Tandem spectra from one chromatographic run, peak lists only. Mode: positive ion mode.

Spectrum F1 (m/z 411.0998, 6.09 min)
strong (>30%): 157.0648
medium (5-30%): 100.1104 114.0904 118.0675 129.0694 134.0263 142.0865 158.0685 159.0443 215.1085 232.1321 392.2521
weak (<5%): 123.0066 233.1163

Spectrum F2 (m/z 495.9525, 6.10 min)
strong (>30%): 133.0852 177.1122
medium (5-30%): 131.0695 134.0885 155.0700 155.0986 195.1233 221.1384 239.1489 283.1750 327.2007 371.2279 415.2536 495.9586

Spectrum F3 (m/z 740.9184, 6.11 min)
strong (>30%): 133.0854 177.1123
medium (5-30%): 113.0588 131.0694 175.0967 221.1381 239.1492 283.1749 327.2004 371.2272 375.2015
weak (<5%): 111.0436 134.0884 331.1757

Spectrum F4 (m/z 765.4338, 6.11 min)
strong (>30%): 133.0853 177.1122
medium (5-30%): 111.0432 131.0698 134.0887 155.0696 175.0954 221.1388 283.1742 375.2009 754.4229 762.4070 762.9358 763.4372

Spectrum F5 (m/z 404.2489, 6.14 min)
strong (>30%): 100.1108 404.2535
medium (5-30%): 114.0908 128.1069 142.0863 156.1018 185.1645 188.0721 199.1817 213.1601 311.2128 325.0659 326.2443 340.2593

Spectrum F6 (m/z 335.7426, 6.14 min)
strong (>30%): 129.1014 130.0859 147.1124 171.1491 185.1647 199.1438 213.1596 260.1971
medium (5-30%): 172.1523 186.1681 214.1627 242.1856 261.1995 312.2288

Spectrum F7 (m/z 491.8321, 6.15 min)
strong (>30%): 185.1282 491.8371
medium (5-30%): 131.1173 133.0852 177.1120 213.1596 256.2020 258.1443 275.1709 284.1968 355.2694 383.2648 388.2552 487.3232

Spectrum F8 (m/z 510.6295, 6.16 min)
strong (>30%): 133.0852 177.1122
medium (5-30%): 113.0584 131.0704 134.0888 155.0990 195.1228 221.1382 239.1489 283.1761 327.2013 371.2280 415.2529 459.2794

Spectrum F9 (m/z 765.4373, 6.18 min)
strong (>30%): 133.0852 177.1119
medium (5-30%): 113.0591 131.0700 134.0893 175.0973 221.1383 239.1494 265.1642 283.1754 327.2021 415.2539
weak (<5%): 287.1494 503.3042

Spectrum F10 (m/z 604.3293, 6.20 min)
strong (>30%): 133.0853 177.1120
medium (5-30%): 102.0663 124.0798 131.0692 134.0889 146.0932 155.0985 168.1069 199.1253 221.1383 243.1515 265.1639 604.3360

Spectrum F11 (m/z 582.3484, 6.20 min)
strong (>30%): 133.0852 177.1124
medium (5-30%): 134.0892 137.0591 155.0991 166.0901 221.1380 283.1768 437.2359 481.2624 525.2898 561.9705 562.3036 569.3148

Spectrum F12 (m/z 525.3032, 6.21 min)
strong (>30%): 133.0852 177.1122
medium (5-30%): 113.0588 134.0883 155.0987 175.0964 221.1379 239.1491 283.1752 327.2007 371.2280 415.2545 459.2786 525.3104

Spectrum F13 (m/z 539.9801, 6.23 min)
strong (>30%): 133.0853 177.1122
medium (5-30%): 131.0697 134.0889 155.0986 175.0966 195.1224 221.1379 239.1484 283.1759 327.2010 371.2276 459.2797 539.9843

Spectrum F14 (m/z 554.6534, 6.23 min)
strong (>30%): 133.0854 177.1124
medium (5-30%): 113.0584 131.0696 134.0886 155.0694 195.1230 221.1392 239.1493 283.1745 327.2023 371.2282 554.6558
weak (<5%): 95.0475

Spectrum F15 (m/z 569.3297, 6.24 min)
strong (>30%): 133.0851 177.1119
medium (5-30%): 134.0890 155.0985 175.0969 221.1380 265.1644 283.1750 326.2434 327.2021 371.2283 415.2554 439.3274 569.3258

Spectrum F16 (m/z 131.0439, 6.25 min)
strong (>30%): 103.0534
medium (5-30%): 95.0491 102.0472 105.0450 106.0530 117.0564 124.9665 126.0441 127.0535 128.0583 129.0706
weak (<5%): 102.0695

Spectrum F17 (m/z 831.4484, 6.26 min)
strong (>30%): 133.0854 177.1126 831.4537
medium (5-30%): 131.0698 134.0880 175.0959 199.0970 221.1381 239.1486 265.1643 283.1760 327.2015 828.9756 829.4811

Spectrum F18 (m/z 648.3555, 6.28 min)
strong (>30%): 133.0854 177.1124 648.3613
medium (5-30%): 102.0667 124.0799 131.0700 134.0885 144.0762 146.0929 155.0987 199.1257 221.1385 243.1515 265.1660

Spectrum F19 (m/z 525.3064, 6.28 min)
strong (>30%): 133.0855 177.1118
medium (5-30%): 102.0651 124.0792 131.0699 146.0912 221.1380 265.1643 283.1772 327.2025 422.2571 508.2079 523.2144 523.2598

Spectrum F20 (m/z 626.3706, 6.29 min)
strong (>30%): 133.0853 177.1121
medium (5-30%): 102.0658 124.0797 146.0935 155.0991 199.1262 221.1381 243.1526 422.2547 576.9781 605.9990 606.3287 624.3298

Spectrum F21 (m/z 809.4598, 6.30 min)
strong (>30%): 133.0856 177.1120
medium (5-30%): 95.0470 131.0672 134.0880 156.0738 221.1399 267.1405 279.1352 283.1740 327.1999 375.1987 459.2729 489.2717

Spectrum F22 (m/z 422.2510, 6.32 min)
strong (>30%): 398.2536 398.7551 422.2551
medium (5-30%): 149.0232 159.0927 188.0709 232.1328 250.1432 305.2131 329.2128 368.7283 399.2548 404.2534 407.1804

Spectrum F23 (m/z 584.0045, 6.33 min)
strong (>30%): 133.0852 177.1122
medium (5-30%): 131.0691 134.0882 155.0984 195.1231 221.1378 265.1640 327.2021 371.2268 415.2535 584.0104
weak (<5%): 239.1492 283.1758

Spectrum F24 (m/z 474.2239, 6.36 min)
strong (>30%): 133.0848 144.0761 177.1123 259.1721
medium (5-30%): 102.0667 124.0794 157.0639 166.0896 188.1037 256.1295 260.1735 333.2107 413.1783 431.1869

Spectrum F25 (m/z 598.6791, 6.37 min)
strong (>30%): 133.0853 177.1123 311.1259
medium (5-30%): 131.0702 134.0887 175.0961 221.1389 239.1496 283.1755 312.1285 327.2025 371.2286 415.2536 598.6833

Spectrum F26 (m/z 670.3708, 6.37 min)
strong (>30%): 133.0855 177.1126 213.1602 430.1472 670.3751
medium (5-30%): 102.0666 124.0805 131.0697 155.0983 199.1254 221.1382 260.0753 265.1649 378.2401

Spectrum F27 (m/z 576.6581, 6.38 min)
strong (>30%): 133.0856 177.1126 271.1335 284.1255 285.1289 320.1905
medium (5-30%): 102.0659 134.0882 144.0762 166.0905 195.1207 221.1379 388.2556 435.8039

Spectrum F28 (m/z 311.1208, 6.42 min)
strong (>30%): 105.0325 105.0697 133.0755 157.0632 183.0839 189.1397 291.2058 309.0807 309.1587
medium (5-30%): 107.0841 124.0739 141.0685 253.0727 309.2178

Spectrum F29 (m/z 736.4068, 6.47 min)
strong (>30%): 133.0853 177.1125 736.4147
medium (5-30%): 102.0664 124.0804 131.0692 134.0888 146.0927 155.0990 199.1257 221.1384 243.1518 265.1665 452.1865

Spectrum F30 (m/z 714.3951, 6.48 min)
strong (>30%): 133.0853 430.1476
medium (5-30%): 124.0793 166.0895 177.1122 183.0808 221.1384 243.1536 265.1645 271.1333 326.2409 354.2351 712.4988 714.3985

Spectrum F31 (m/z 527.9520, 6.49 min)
strong (>30%): 527.9572
medium (5-30%): 133.0849 144.0762 166.0897 188.1027 525.9518 526.2960
weak (<5%): 177.1121 210.1167 232.1292 235.7939 355.9718 520.6299 520.9628

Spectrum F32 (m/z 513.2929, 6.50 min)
strong (>30%): 124.0798 133.0853 144.0763 166.0902 177.1121 188.1029
medium (5-30%): 102.0662 146.0930 155.0987 199.1246 210.1165 221.1385 232.1291 265.1646

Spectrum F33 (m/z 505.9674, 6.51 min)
strong (>30%): 102.0663 124.0798 133.0852 155.0984 177.1121 199.1251 221.1386
medium (5-30%): 111.0718 131.0694 134.0882 146.0931 168.1063 243.1513 265.1642

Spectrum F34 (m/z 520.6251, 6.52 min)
strong (>30%): 102.0663 124.0800 133.0855 155.0987 177.1122
medium (5-30%): 144.0765 146.0932 166.0897 188.1033 199.1250 210.1169 221.1383 243.1518 265.1646

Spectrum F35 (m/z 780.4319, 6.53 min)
strong (>30%): 133.0850 780.4379
medium (5-30%): 102.0662 124.0791 144.0760 146.0926 155.0989 166.0902 177.1120 188.1044 221.1382 265.1648 777.9615 778.4633

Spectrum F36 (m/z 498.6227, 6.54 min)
strong (>30%): 102.0657 124.0804 133.0852 166.0901 177.1127 199.1253 221.1381
medium (5-30%): 103.0379 134.0273 157.0658 211.1432 215.1251 326.2457 449.1894

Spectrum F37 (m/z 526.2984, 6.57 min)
strong (>30%): 133.0853 166.0900 177.1127
medium (5-30%): 102.0664 124.0798 144.0763 146.0930 155.0987 188.1025 199.1246 210.1163 221.1392 232.1285 254.1433

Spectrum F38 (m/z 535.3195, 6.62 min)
strong (>30%): 124.0799 133.0852 155.0987 177.1119 199.1249 221.1383
medium (5-30%): 102.0662 111.0718 131.0697 134.0891 146.0928 168.1069 243.1521 265.1644

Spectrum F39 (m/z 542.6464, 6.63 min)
strong (>30%): 133.0856 177.1124 221.1380
medium (5-30%): 102.0670 124.0795 144.0761 146.0934 155.0988 166.0907 188.1030 199.1237 210.1157 232.1284 243.1529

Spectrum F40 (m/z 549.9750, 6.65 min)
strong (>30%): 124.0800 133.0855 155.0986 177.1120 221.1385
medium (5-30%): 102.0666 111.0719 146.0928 168.1063 190.1198 199.1256 243.1516 265.1650 309.1909

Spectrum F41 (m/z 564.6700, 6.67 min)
strong (>30%): 102.0666 124.0798 133.0852 155.0982 177.1123 199.1252 221.1382
medium (5-30%): 146.0936 168.1061 243.1517 265.1646 309.1896
weak (<5%): 131.0696 188.1030

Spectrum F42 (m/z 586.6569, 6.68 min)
strong (>30%): 133.0853 144.0763 166.0898 177.1118 586.6584
medium (5-30%): 102.0665 124.0799 146.0927 155.0984 188.1030 199.1250 210.1160 221.1378 254.1424

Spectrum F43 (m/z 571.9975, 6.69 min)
strong (>30%): 102.0662 124.0800 133.0851 144.0762 166.0903 177.1120 188.1030 199.1241 210.1164 221.1384
medium (5-30%): 146.0921 155.0990 232.1295 571.9896

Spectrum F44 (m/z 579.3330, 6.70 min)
strong (>30%): 124.0801 133.0853 155.0985 177.1122 199.1255 221.1382
medium (5-30%): 102.0663 131.0692 146.0932 168.1071 190.1203 243.1513 265.1646 309.1910

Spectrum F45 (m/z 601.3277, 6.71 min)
strong (>30%): 133.0853 601.3337
medium (5-30%): 102.0661 124.0798 144.0762 155.0983 166.0902 177.1122 188.1031 210.1163 221.1380 232.1292 254.1424 599.6812

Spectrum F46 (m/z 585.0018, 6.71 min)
strong (>30%): 102.0664 133.0854 144.0763 166.0899 177.1120 188.1030 221.1385
medium (5-30%): 124.0802 155.0992 199.1251 210.1155 232.1295 243.1490 254.1426

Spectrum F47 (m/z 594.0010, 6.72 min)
strong (>30%): 124.0797 133.0852 155.0986 177.1120 199.1251 221.1383
medium (5-30%): 102.0664 144.0763 146.0932 166.0900 168.1069 188.1030 243.1515 265.1643

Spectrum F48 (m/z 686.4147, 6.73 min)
strong (>30%): 133.0848 177.1111 233.1630 340.2595 354.2745 388.2542 453.3415 467.3591 686.4243
medium (5-30%): 100.1105 120.0780 183.0799 341.2628 631.0228

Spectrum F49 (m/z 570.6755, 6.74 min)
strong (>30%): 102.0657 124.0799 133.0850 144.0757 146.0938 155.0990 167.0860 168.1067 177.1124 221.1385 287.1256 553.1859
medium (5-30%): 157.0645 166.0919

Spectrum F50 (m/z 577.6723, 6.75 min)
strong (>30%): 124.0800 133.0855 155.0983 177.1125 199.1255 221.1382
medium (5-30%): 102.0665 117.0899 146.0927 168.1072 243.1525 265.1648 287.1252 574.2020

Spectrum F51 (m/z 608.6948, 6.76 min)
strong (>30%): 133.0852 155.0983 177.1120 199.1250 221.1382
medium (5-30%): 102.0662 117.0897 124.0800 134.0886 146.0934 168.1067 243.1516 265.1646 309.1900

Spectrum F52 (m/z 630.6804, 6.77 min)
strong (>30%): 133.0855 144.0762 177.1118 630.6846
medium (5-30%): 102.0664 124.0796 146.0928 155.0983 166.0898 188.1029 210.1161 221.1381 232.1291 629.0312

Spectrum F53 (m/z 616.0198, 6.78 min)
strong (>30%): 133.0852 144.0763 166.0901 177.1122 188.1029 616.0126
medium (5-30%): 102.0662 124.0802 146.0925 155.0980 199.1254 210.1166 221.1385 232.1294

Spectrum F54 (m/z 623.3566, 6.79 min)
strong (>30%): 124.0798 133.0852 155.0987 177.1121 199.1252 221.1382
medium (5-30%): 102.0662 146.0929 166.0904 168.1066 188.1030 243.1518 265.1645 309.1902

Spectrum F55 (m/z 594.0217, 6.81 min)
strong (>30%): 102.0667 124.0812 133.0847 144.0766 155.0987 177.1132 188.1026 199.1256 221.1389 232.1310
medium (5-30%): 117.0903 168.1068 183.0793 243.1520

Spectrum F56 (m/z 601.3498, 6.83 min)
strong (>30%): 102.0662 124.0802 133.0857 177.1130 183.0805 199.1256 221.1385
medium (5-30%): 144.0772 146.0931 155.0965 168.1057 232.1293 265.1660 340.2628

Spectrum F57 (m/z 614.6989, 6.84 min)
strong (>30%): 102.0667 123.0585 124.0797 133.0856 144.0765 155.0979 177.1115 183.0804 221.1382 243.1526
medium (5-30%): 145.0747 146.0931 188.1032 265.1647

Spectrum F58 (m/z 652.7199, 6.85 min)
strong (>30%): 133.0852 155.0984 177.1121 221.1383
medium (5-30%): 102.0663 124.0799 146.0929 166.0901 168.1069 188.1031 199.1254 243.1513 265.1643 309.1916

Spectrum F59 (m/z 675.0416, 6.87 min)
strong (>30%): 133.0852 144.0762 166.0896 177.1122 188.1032 675.0453
medium (5-30%): 124.0801 155.0987 199.1249 210.1169 221.1376 232.1295 254.1420 673.0572

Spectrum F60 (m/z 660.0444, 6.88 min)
strong (>30%): 133.0854 144.0759 166.0896 177.1128 188.1029 660.0388
medium (5-30%): 124.0802 146.0937 155.0987 199.1250 210.1155 221.1387 232.1292 392.2549

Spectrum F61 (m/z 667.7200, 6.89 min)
strong (>30%): 124.0801 133.0853 155.0983 177.1122 199.1252 221.1386
medium (5-30%): 102.0663 117.0895 146.0934 166.0892 168.1071 243.1519 265.1652 309.1909

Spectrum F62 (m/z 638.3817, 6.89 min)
strong (>30%): 102.0664 133.0857 177.1123 199.1247 221.1381
medium (5-30%): 113.0588 124.0811 144.0759 146.0926 155.0978 183.0799 243.1533 261.1597 265.1661

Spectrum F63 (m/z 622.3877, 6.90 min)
strong (>30%): 102.0672 120.0801 124.0809 133.0852 144.0753 177.1128 183.0812 221.1397 233.1644 261.1594 392.2522 622.3922
medium (5-30%): 155.0970 199.1255

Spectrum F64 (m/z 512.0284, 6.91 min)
strong (>30%): 102.0663 124.0798 133.0854 146.0932 155.0984 177.1122
medium (5-30%): 134.0887 144.0765 168.1071 190.1201 199.1251 221.1381 243.1511 265.1646

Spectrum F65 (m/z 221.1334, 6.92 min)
strong (>30%): 115.0524 117.0688 134.9556 141.0692 178.0764 191.0863
medium (5-30%): 105.0439 133.1114 149.0703 150.0399 154.0753 165.0703 181.0654 181.0983

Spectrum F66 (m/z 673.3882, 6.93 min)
strong (>30%): 133.0851 177.1123 188.1026
medium (5-30%): 102.0665 124.0805 144.0755 155.0974 199.1267 210.1185 221.1377 232.1279 243.1538 265.1660 392.2543

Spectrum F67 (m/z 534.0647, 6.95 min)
strong (>30%): 102.0664 124.0801 133.0854 155.0985 177.1122
medium (5-30%): 144.0761 146.0932 166.0900 168.1067 188.1032 199.1254 221.1385 243.1518 265.1646

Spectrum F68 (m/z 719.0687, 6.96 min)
strong (>30%): 124.0793 133.0854 144.0765 166.0900 177.1122 188.1028 210.1157 221.1382 232.1290 719.0720
medium (5-30%): 146.0936 155.0985 199.1244 254.1416

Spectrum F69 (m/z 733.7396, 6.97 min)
strong (>30%): 133.0853 144.0764 166.0898 177.1123 188.1036 733.7464
medium (5-30%): 124.0799 146.0929 199.1247 210.1165 221.1387 232.1289 254.1425 265.1642

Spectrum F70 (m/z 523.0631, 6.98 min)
strong (>30%): 102.0664 124.0800 133.0852 146.0932 155.0983 177.1119
medium (5-30%): 117.0897 144.0765 166.0893 168.1074 199.1248 221.1384 243.1520 265.1636

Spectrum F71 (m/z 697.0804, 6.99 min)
strong (>30%): 133.0849 177.1124 199.1251 221.1383 340.2600 354.2740 467.3587
medium (5-30%): 102.0656 124.0789 131.0683 155.0982 168.1068 190.1203 355.2804

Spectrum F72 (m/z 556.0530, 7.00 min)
strong (>30%): 102.0665 124.0799 133.0853 155.0986 177.1122
medium (5-30%): 144.0762 146.0933 166.0903 168.1067 188.1033 199.1254 221.1385 243.1514 265.1644

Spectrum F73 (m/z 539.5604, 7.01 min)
strong (>30%): 102.0667 124.0799 133.0850 146.0935 155.0983 177.1122 199.1259
medium (5-30%): 144.0766 166.0896 168.1073 188.1033 221.1393 243.1513 265.1644

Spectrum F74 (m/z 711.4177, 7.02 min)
strong (>30%): 133.0858 177.1129
medium (5-30%): 102.0654 124.0798 131.0724 144.0746 146.0933 166.0900 188.1021 199.1253 221.1373 243.1522 265.1647 709.0624

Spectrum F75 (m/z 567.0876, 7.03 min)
strong (>30%): 102.0664 124.0800 133.0853 155.0985 177.1122 221.1383
medium (5-30%): 146.0932 166.0902 168.1070 188.1030 190.1201 199.1252 243.1511 265.1643

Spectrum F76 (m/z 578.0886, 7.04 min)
strong (>30%): 102.0664 124.0798 133.0854 146.0932 155.0984 177.1120 221.1384
medium (5-30%): 144.0766 166.0901 168.1069 188.1028 199.1255 243.1514 265.1644

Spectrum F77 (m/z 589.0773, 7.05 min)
strong (>30%): 102.0665 124.0799 133.0853 155.0986 177.1120 221.1380
medium (5-30%): 144.0764 146.0933 166.0900 168.1070 188.1031 199.1252 265.1645 589.0787

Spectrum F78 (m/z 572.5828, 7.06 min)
strong (>30%): 102.0665 124.0799 133.0852 146.0932 155.0987 177.1122
medium (5-30%): 144.0766 166.0901 168.1070 188.1032 199.1249 221.1387 243.1513 265.1641

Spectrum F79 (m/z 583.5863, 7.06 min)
strong (>30%): 102.0663 124.0798 133.0852 146.0930 155.0985 177.1122 221.1385
medium (5-30%): 144.0764 166.0901 168.1071 188.1031 199.1247 210.1161 243.1507

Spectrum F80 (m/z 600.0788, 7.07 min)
strong (>30%): 102.0663 124.0799 133.0854 155.0987 177.1122 221.1385
medium (5-30%): 146.0934 166.0901 168.1072 188.1031 199.1253 243.1512 265.1643 600.0851

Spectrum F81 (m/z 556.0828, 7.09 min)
strong (>30%): 102.0658 124.0799 133.0849 146.0930 155.0981 177.1121 199.1246
medium (5-30%): 117.0906 144.0772 166.0891 168.1097 221.1383 243.1513 265.1635

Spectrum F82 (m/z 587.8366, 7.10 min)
strong (>30%): 102.0664 124.0799 133.0852 155.0985 177.1121
medium (5-30%): 146.0931 166.0899 168.1071 190.1189 199.1250 221.1388 243.1513 265.1643 309.1897

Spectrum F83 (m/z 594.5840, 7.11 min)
strong (>30%): 102.0664 124.0798 133.0852 146.0931 155.0986 177.1122 221.1377
medium (5-30%): 144.0766 166.0895 168.1071 188.1033 199.1251 243.1501 265.1656

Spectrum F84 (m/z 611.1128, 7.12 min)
strong (>30%): 102.0664 124.0800 133.0852 146.0932 155.0987 177.1122 221.1382
medium (5-30%): 144.0762 166.0903 168.1066 190.1198 199.1252 243.1514 265.1650

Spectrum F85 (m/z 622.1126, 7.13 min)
strong (>30%): 102.0665 124.0799 133.0852 155.0986 177.1120 221.1383
medium (5-30%): 144.0763 146.0933 166.0898 168.1070 188.1027 199.1252 243.1515 265.1644

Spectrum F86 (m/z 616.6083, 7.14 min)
strong (>30%): 124.0798 133.0853 146.0934 177.1122 221.1383
medium (5-30%): 102.0664 144.0762 155.0989 166.0896 168.1076 188.1027 199.1246 210.1162 243.1512

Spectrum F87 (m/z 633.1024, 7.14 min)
strong (>30%): 102.0663 124.0801 133.0852 155.0989 177.1122 221.1384
medium (5-30%): 144.0763 146.0932 166.0901 168.1066 188.1029 199.1255 243.1512 265.1646

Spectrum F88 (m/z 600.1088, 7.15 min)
strong (>30%): 102.0667 124.0803 133.0852 155.0984 177.1118 221.1387
medium (5-30%): 144.0761 146.0939 166.0908 168.1076 199.1249 210.1167 243.1512 265.1638

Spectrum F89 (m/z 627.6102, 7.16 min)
strong (>30%): 102.0665 124.0800 133.0853 146.0933 155.0984 177.1120 221.1383
medium (5-30%): 144.0758 166.0903 168.1072 188.1029 199.1252 210.1166 243.1509

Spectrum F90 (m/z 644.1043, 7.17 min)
strong (>30%): 102.0664 124.0798 133.0852 177.1122 221.1385
medium (5-30%): 146.0932 155.0986 166.0900 168.1072 188.1028 199.1253 243.1516 265.1649 644.1108

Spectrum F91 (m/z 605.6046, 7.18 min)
strong (>30%): 102.0662 124.0803 133.0852 146.0932 155.0982 177.1121
medium (5-30%): 117.0898 166.0898 188.1020 190.1203 199.1254 221.1378 232.1305 265.1665

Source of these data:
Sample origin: Photorhabdus or Xenorhabdus
Instrument: impact
Preparation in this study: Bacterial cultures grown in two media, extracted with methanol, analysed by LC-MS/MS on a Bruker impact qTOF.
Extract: methanol
Method: Bruker impact qTOF LC-MS/MS
Material: bacterial culture extract
Title: PhotoXeno Thai screen
Repository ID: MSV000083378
